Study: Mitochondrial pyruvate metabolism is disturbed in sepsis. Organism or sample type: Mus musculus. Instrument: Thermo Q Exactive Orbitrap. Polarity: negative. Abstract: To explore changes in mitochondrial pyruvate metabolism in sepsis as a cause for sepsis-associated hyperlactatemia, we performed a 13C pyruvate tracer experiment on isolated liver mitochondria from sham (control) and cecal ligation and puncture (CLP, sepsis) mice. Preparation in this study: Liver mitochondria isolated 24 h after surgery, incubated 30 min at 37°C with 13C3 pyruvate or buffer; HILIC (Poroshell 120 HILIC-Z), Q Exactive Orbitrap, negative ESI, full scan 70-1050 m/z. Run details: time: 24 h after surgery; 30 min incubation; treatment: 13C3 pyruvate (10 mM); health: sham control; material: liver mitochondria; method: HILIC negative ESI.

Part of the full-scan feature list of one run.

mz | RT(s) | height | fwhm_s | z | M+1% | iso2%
417.121 | 308 | 6.4e5 | 16 | - | - | -
156.103 | 309 | 3.0e6 | 3 | - | - | -
89.024 | 309 | 1.0e6 | 3 | - | - | -
208.082 | 310 | 6.2e5 | 10 | - | - | -
208.075 | 311 | 1.1e6 | 7 | - | - | -
103.040 | 311 | 1.1e6 | 5 | - | - | -
114.056 | 312 | 2.6e6 | 7 | - | - | -
208.092 | 312 | 6.1e5 | 7 | - | - | -
235.973 | 313 | 7.9e6 | 7 | 1 | 2 | -
234.975 | 313 | 7.8e6 | 16 | - | - | -
208.048 | 313 | 5.6e5 | 6 | - | - | -
208.090 | 313 | 5.2e5 | 5 | - | - | -
140.108 | 314 | 1.5e6 | 9 | - | - | -
305.994 | 314 | 8.8e5 | 75 | - | - | -
79.957 | 315 | 1.2e7 | 18 | - | - | -
119.035 | 315 | 1.8e6 | 8 | - | - | -
155.002 | 315 | 1.8e6 | 13 | - | - | -
121.029 | 315 | 1.4e6 | 11 | - | - | -
94.030 | 316 | 1.3e6 | 10 | - | - | -
89.024 | 316 | 1.2e6 | 11 | - | - | -
131.035 | 317 | 1.4e6 | 10 | - | - | -
548.284 | 317 | 5.7e5 | 49 | - | - | -
115.921 | 318 | 1.0e6 | 4 | - | - | -
417.124 | 318 | 6.0e5 | 8 | - | - | -
207.986 | 318 | 5.5e5 | 6 | - | - | -
79.957 | 319 | 9.6e6 | 2 | - | - | -
116.928 | 319 | 3.4e6 | 10 | - | - | -
211.063 | 319 | 2.7e6 | 6 | - | - | -
140.108 | 322 | 1.5e6 | 7 | - | - | -
119.035 | 322 | 1.9e6 | 5 | - | - | -
131.035 | 322 | 1.5e6 | 3 | 1 | 8 | -
75.009 | 323 | 1.3e6 | 3 | - | - | -
211.063 | 323 | 2.9e6 | 5 | - | - | -
384.025 | 324 | 4.0e6 | 89 | - | - | -
386.020 | 324 | 1.8e6 | 88 | - | - | -
94.030 | 324 | 1.4e6 | 9 | 1 | 7 | -
208.033 | 324 | 7.6e5 | 15 | - | - | -
616.330 | 324 | 6.9e5 | 58 | - | - | -
417.122 | 324 | 6.4e5 | 27 | - | - | -
562.283 | 324 | 6.1e5 | 57 | - | - | -
